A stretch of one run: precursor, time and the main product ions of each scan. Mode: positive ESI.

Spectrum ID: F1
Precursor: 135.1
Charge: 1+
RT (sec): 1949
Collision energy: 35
M/Z;int [%]
88.1;6
89.0;100
107.0;4
116.9;11
$$$$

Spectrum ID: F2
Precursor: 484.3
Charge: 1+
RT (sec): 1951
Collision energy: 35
M/Z;int [%]
145.0;2
212.8;2
217.2;2
230.9;21
232.1;4
248.4;17
249.0;100
265.0;7
266.2;6
267.1;3
282.0;28
284.1;11
304.6;12
350.6;4
351.2;20
352.1;13
353.2;2
392.2;2
392.8;5
437.1;2
439.3;3
464.5;2
465.4;10
466.1;3
467.1;4
$$$$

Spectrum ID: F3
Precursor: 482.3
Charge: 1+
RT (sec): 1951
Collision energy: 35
M/Z;int [%]
144.9;4
175.0;3
192.9;8
211.2;3
217.0;2
230.9;27
248.2;4
249.1;24
264.9;29
297.0;3
315.1;3
335.1;4
350.5;37
351.2;100
384.4;8
463.7;4
464.6;10
$$$$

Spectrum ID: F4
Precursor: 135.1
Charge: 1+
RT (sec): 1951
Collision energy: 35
M/Z;int [%]
88.1;7
89.0;100
107.0;4
117.0;13
$$$$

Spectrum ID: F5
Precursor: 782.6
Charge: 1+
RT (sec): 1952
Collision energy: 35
M/Z;int [%]
235.2;9
250.4;20
344.5;11
386.6;20
416.6;14
422.5;10
429.7;17
436.2;9
451.8;27
470.1;14
496.2;14
502.4;67
520.3;31
532.3;12
540.3;13
599.5;44
630.3;13
638.6;10
650.7;31
657.7;10
659.7;13
694.4;11
697.3;40
705.0;14
706.5;17
711.0;10
722.1;33
723.2;100
730.4;15
735.7;9
736.9;16
737.9;25
738.9;37
746.1;12
754.3;15
764.5;91
$$$$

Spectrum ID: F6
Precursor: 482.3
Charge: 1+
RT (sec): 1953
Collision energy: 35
M/Z;int [%]
145.1;3
193.0;6
213.1;3
216.8;7
231.1;16
248.9;30
264.9;18
266.0;2
309.2;2
315.1;3
351.0;100
352.2;8
383.3;40
384.4;9
419.1;2
437.2;4
446.4;2
463.1;7
464.7;18
465.4;2
$$$$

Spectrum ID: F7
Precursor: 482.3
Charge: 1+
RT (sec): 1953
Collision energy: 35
M/Z;int [%]
231.0;21
248.3;14
249.1;100
264.9;2
266.0;5
266.9;3
282.1;41
284.1;16
304.9;7
351.3;5
352.0;6
353.0;5
376.7;2
392.2;3
396.1;4
421.1;3
452.3;2
465.8;9
466.9;2
475.0;4
$$$$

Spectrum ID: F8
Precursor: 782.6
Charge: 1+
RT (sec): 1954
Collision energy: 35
M/Z;int [%]
236.2;8
301.3;9
339.1;7
425.7;25
439.1;14
471.1;15
502.4;44
519.9;28
526.3;10
529.0;11
571.1;18
580.3;8
589.2;14
598.6;12
599.8;27
630.5;10
636.4;8
641.5;32
651.0;13
672.4;7
684.9;16
696.5;17
700.5;14
721.4;15
722.4;89
723.5;100
735.9;12
736.6;11
738.3;22
739.6;9
746.4;28
750.1;9
750.7;8
764.4;88
765.4;17
772.8;27
$$$$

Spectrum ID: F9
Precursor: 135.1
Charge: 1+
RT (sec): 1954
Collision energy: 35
M/Z;int [%]
88.1;6
89.0;100
107.0;4
116.9;14
$$$$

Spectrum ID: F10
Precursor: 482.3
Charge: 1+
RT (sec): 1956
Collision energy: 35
M/Z;int [%]
145.0;4
192.9;7
213.0;3
231.1;17
249.1;43
253.2;4
264.5;4
265.1;21
266.9;2
297.2;4
304.6;3
315.1;5
350.5;18
351.2;100
384.4;13
446.5;3
450.0;2
460.2;3
463.5;7
464.5;8
473.3;2
$$$$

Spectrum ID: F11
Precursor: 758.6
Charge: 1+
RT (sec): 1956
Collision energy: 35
M/Z;int [%]
281.2;3
366.5;3
399.5;3
401.6;6
424.5;3
469.5;3
501.2;3
502.4;4
503.5;5
508.6;3
509.2;3
547.2;6
577.4;4
616.8;5
617.7;3
626.2;6
627.2;5
654.2;5
658.6;3
670.3;5
671.4;6
687.6;4
689.4;3
690.1;3
695.2;9
700.1;3
713.5;11
714.5;100
715.3;10
716.1;3
720.6;4
726.9;3
735.9;3
739.4;4
740.4;7
749.1;3
$$$$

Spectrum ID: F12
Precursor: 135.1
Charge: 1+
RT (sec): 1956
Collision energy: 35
M/Z;int [%]
88.1;6
89.0;100
107.1;3
116.9;13
$$$$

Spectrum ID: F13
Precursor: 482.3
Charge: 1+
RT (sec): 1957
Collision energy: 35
M/Z;int [%]
195.2;3
201.0;2
212.9;2
231.0;26
248.9;100
250.2;2
264.6;2
265.2;3
267.1;3
282.1;37
284.1;13
304.7;11
322.9;2
352.0;6
353.0;4
355.0;2
360.1;2
392.6;5
410.3;3
412.1;2
419.3;2
421.0;2
423.4;2
437.8;4
438.9;3
449.3;2
451.2;2
456.1;2
465.4;12
466.3;11
$$$$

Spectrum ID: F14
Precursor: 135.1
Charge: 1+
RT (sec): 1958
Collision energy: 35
M/Z;int [%]
88.1;6
88.9;100
107.0;5
117.1;14
$$$$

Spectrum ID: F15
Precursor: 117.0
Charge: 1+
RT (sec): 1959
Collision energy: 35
M/Z;int [%]
70.9;8
74.9;19
89.0;22
95.9;2
96.6;3
99.0;100
100.0;4
105.2;4
$$$$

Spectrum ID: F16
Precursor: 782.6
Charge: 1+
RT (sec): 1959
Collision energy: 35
M/Z;int [%]
335.0;38
412.4;24
435.1;35
443.7;27
476.3;25
479.4;20
485.3;24
517.7;27
521.6;40
523.8;36
537.3;23
541.5;34
551.2;27
577.4;32
606.1;46
621.4;46
631.3;38
634.5;26
635.6;26
669.5;46
685.5;85
697.2;52
697.9;26
698.8;23
702.0;40
704.6;18
709.4;43
711.4;25
721.6;20
724.3;85
739.4;94
747.6;60
748.4;31
751.2;100
765.4;98
773.9;51
$$$$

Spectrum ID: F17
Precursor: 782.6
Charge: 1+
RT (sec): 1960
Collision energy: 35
M/Z;int [%]
403.3;7
454.8;10
457.2;9
502.4;16
514.4;6
515.3;7
520.3;8
530.6;7
532.9;9
550.6;8
575.3;8
597.6;16
599.8;9
611.3;13
619.2;14
641.3;7
685.0;7
695.4;7
701.3;7
719.0;9
721.4;100
722.5;58
723.6;32
727.6;7
735.1;9
736.7;21
737.4;24
745.3;11
746.4;9
747.5;10
748.2;9
749.5;14
762.6;22
763.4;53
764.7;31
765.5;21
$$$$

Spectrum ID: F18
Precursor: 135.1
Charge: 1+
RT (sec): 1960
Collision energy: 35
M/Z;int [%]
88.2;8
89.0;100
107.0;4
116.9;14
$$$$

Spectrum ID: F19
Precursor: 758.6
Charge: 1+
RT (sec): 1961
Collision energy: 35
M/Z;int [%]
255.3;11
314.3;12
327.1;6
341.0;24
379.5;9
443.1;9
457.6;7
478.3;17
479.0;10
491.5;9
503.3;5
511.3;18
547.2;7
555.9;6
561.3;7
580.6;6
601.4;6
613.5;7
615.5;7
626.7;9
634.1;6
642.6;11
652.7;8
659.8;5
660.9;11
672.7;6
673.9;12
695.8;7
699.0;6
712.6;10
714.1;43
714.8;100
715.6;21
722.3;7
740.3;45
741.2;39
$$$$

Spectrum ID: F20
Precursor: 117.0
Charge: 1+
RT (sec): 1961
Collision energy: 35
M/Z;int [%]
71.0;8
71.9;2
75.0;20
89.0;25
96.2;5
99.0;100
100.1;4
105.1;4
$$$$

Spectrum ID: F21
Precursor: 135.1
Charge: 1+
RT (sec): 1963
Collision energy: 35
M/Z;int [%]
88.2;6
89.0;100
107.0;4
117.0;14
$$$$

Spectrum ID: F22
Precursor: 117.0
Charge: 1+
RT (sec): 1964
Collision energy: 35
M/Z;int [%]
71.0;9
75.0;19
89.1;21
96.2;5
99.0;100
100.0;4
105.1;4
$$$$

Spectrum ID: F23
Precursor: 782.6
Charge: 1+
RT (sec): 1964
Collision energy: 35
M/Z;int [%]
347.5;7
422.7;16
429.0;22
459.3;8
466.6;6
474.2;17
499.9;13
503.8;43
520.2;7
531.7;8
534.9;28
581.3;12
587.2;11
597.4;23
600.7;10
602.5;17
603.5;11
611.2;16
621.5;29
642.4;29
647.5;9
651.2;8
685.4;8
693.9;10
697.3;18
698.6;26
711.2;13
723.5;23
724.5;100
725.4;9
729.5;13
739.5;9
747.5;16
751.1;8
765.3;88
765.9;10
$$$$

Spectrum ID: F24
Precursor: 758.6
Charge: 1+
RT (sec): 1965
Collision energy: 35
M/Z;int [%]
281.2;11
399.4;10
421.7;10
457.4;15
475.0;24
485.3;11
497.5;12
502.5;15
519.2;9
529.6;11
595.1;9
597.6;11
599.5;9
616.8;24
626.5;12
628.1;16
657.2;19
659.6;17
671.4;29
673.3;10
694.9;13
701.2;15
704.4;11
705.3;11
711.0;12
712.8;10
713.5;100
714.5;43
715.4;41
716.2;11
719.5;9
723.0;21
738.8;27
739.5;35
740.4;27
741.1;24
$$$$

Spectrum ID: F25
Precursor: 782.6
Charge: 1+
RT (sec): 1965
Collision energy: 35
M/Z;int [%]
323.4;13
443.6;7
493.5;6
495.8;7
502.5;23
514.3;9
526.6;7
577.2;8
581.0;6
590.1;6
592.1;7
599.4;8
610.6;13
613.5;13
634.5;11
640.2;6
641.4;20
671.2;12
677.7;7
684.8;17
690.1;10
697.5;13
718.0;9
719.0;14
719.9;23
722.5;45
723.4;100
734.2;10
736.0;15
736.7;11
738.4;11
750.3;20
762.0;14
764.2;65
765.1;6
773.5;16
$$$$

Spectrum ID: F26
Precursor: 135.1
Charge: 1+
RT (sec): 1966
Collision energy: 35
M/Z;int [%]
88.1;7
88.9;100
107.1;5
117.0;13
$$$$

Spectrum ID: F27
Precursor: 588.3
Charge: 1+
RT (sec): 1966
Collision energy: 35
M/Z;int [%]
199.2;5
201.1;4
213.1;4
215.3;2
231.1;60
248.4;4
249.1;37
269.2;3
283.4;4
285.2;2
287.4;5
297.0;3
303.1;100
317.2;4
319.1;50
320.4;11
321.1;22
323.1;4
336.5;11
337.1;41
338.9;4
355.0;48
392.3;4
392.9;3
419.3;2
427.0;5
430.4;3
522.9;2
535.1;4
542.7;4
544.7;3
552.0;4
553.1;14
558.2;2
569.8;19
570.7;77
$$$$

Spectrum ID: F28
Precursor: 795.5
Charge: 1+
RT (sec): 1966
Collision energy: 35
M/Z;int [%]
306.9;5
327.1;7
353.5;5
379.7;5
423.4;4
427.5;6
453.3;15
469.5;6
471.1;20
488.2;6
488.8;8
494.1;6
532.9;4
577.5;4
589.2;4
612.3;10
621.4;7
624.1;4
654.3;14
657.2;10
661.7;11
683.0;6
686.3;5
701.2;4
709.8;8
710.9;5
714.6;12
731.3;19
735.2;5
740.7;15
749.0;5
751.1;11
759.2;52
766.4;7
776.0;4
777.2;100
$$$$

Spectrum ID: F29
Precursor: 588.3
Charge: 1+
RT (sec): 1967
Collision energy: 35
M/Z;int [%]
199.1;2
201.1;7
213.0;5
231.0;61
249.0;37
269.3;3
285.1;2
287.1;4
303.1;100
319.1;42
320.3;3
321.1;20
322.8;4
337.0;44
338.9;4
354.9;40
376.8;2
392.8;7
409.0;2
426.9;4
552.4;5
553.1;3
569.4;7
570.6;56
$$$$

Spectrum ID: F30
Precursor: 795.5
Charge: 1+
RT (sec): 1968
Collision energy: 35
M/Z;int [%]
243.1;6
407.3;9
417.2;7
423.0;18
425.2;21
435.2;6
439.4;11
446.3;7
453.2;21
471.2;35
477.6;8
557.7;10
577.9;7
581.2;6
635.2;8
671.9;12
675.2;19
696.1;7
697.6;7
700.5;12
709.2;8
716.6;8
729.4;11
731.3;11
733.5;10
735.6;13
741.0;17
741.6;32
749.3;21
751.5;23
759.3;96
763.2;11
772.1;7
776.6;62
777.4;100
778.0;6
$$$$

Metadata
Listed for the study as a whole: Medicago truncatula, blank sample
Mass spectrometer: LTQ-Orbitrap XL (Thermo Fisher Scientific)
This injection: treatment: 15N-labeled; organism: Medicago truncatula; cultivar: Jemalong A17; tissue: shoot
Project: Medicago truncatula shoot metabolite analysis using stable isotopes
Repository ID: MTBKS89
